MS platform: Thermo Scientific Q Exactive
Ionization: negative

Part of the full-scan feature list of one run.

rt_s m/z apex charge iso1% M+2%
468 247.971 4.6e4 - - -
469 123.946 9.8e4 - - -
469 125.945 7.5e4 - - -
470 267.066 3.0e4 - - -
470 133.034 3.0e4 - - -
470 141.071 2.7e5 - - -
471 141.071 3.2e5 - - -
472 123.858 9.8e4 - - -
472 125.855 7.1e4 - - -
474 142.051 4.3e4 - - -
474 133.064 1.4e5 - - -
476 141.069 8.4e4 - - -
476 141.070 3.2e5 - - -
476 188.939 3.5e4 - - -
477 140.963 3.3e5 - - -
477 182.922 3.6e4 - - -
478 182.044 4.4e4 - - -
479 228.932 6.9e4 - - -
479 112.041 1.0e5 - - -
484 328.984 4.6e4 - - -
485 162.960 9.9e4 - - -
485 345.016 3.0e4 - - -
485 294.904 2.9e4 - - -
485 182.922 3.5e4 - - -
485 310.935 3.3e4 - - -
486 270.942 6.4e4 - - -
487 141.070 3.2e5 - - -
487 204.971 1.6e5 - - -
489 182.922 4.7e4 - - -
489 84.022 3.3e4 - - -
490 352.946 3.2e4 - - -
490 172.961 4.1e4 - - -
490 122.061 3.4e4 - - -
491 144.975 3.5e4 - - -
491 141.070 3.3e5 - - -
492 101.981 3.7e4 - - -
492 96.991 2.9e4 - - -
493 246.981 1.4e5 - - -
494 242.176 8.1e4 - - -
494 286.974 6.4e4 - - -
494 123.858 1.2e5 - - -
494 125.855 9.5e4 - - -
494 83.001 6.1e4 - - -
494 120.988 3.2e4 - - -
496 141.069 8.8e4 - - -
497 84.028 1.4e5 - - -
497 231.087 7.0e4 - - -
497 277.129 6.8e4 - - -
497 413.124 6.2e4 - - -
497 219.562 4.5e4 - - -
497 301.166 3.1e4 - - -
497 140.998 3.1e4 - - -
497 403.556 2.2e5 2 30 -
497 167.851 9.4e4 - - -
497 233.103 6.9e4 - - -
497 206.058 6.5e4 - - -
498 291.145 4.4e4 - - -
499 304.115 7.9e4 - - -
499 382.550 1.2e5 2 31 -
499 302.534 5.4e4 - - -
500 140.962 6.6e4 - - -
500 191.092 3.3e4 - - -
500 134.866 2.8e5 - - -
500 123.947 1.2e5 - - -
500 173.045 1.1e5 - - -
500 83.049 5.5e4 - - -
500 247.119 2.9e4 - - -
501 125.945 9.0e4 - - -
501 245.103 5.3e4 - - -
501 96.991 5.2e4 - - -
501 227.794 5.0e4 - - -
502 96.929 6.6e4 - - -
502 83.001 5.4e4 - - -
503 136.862 1.0e5 - - -
503 322.941 2.9e4 - - -
504 136.863 3.2e5 - - -
504 105.955 1.6e5 - - -
504 123.947 1.1e5 - - -
504 125.946 8.1e4 - - -
504 240.938 4.2e4 - - -
504 203.930 2.9e4 - - -
505 98.956 2.8e5 - - -
505 200.945 2.3e5 - - -
505 178.963 1.5e5 - - -
505 118.942 1.2e5 - - -
505 216.909 8.8e4 - - -
505 260.873 6.4e4 - - -
505 238.891 5.7e4 - - -
505 98.964 4.9e4 - - -
505 194.928 4.0e4 - - -
505 176.817 3.8e4 - - -
505 124.984 3.8e4 - - -
505 224.803 3.1e5 - - -
505 225.796 2.1e5 - - -
505 282.948 9.6e4 - - -
505 178.815 6.1e4 - - -
505 97.960 4.7e4 - - -
505 159.887 3.9e4 - - -
505 342.876 3.1e4 - - -
506 226.801 1.6e5 - - -
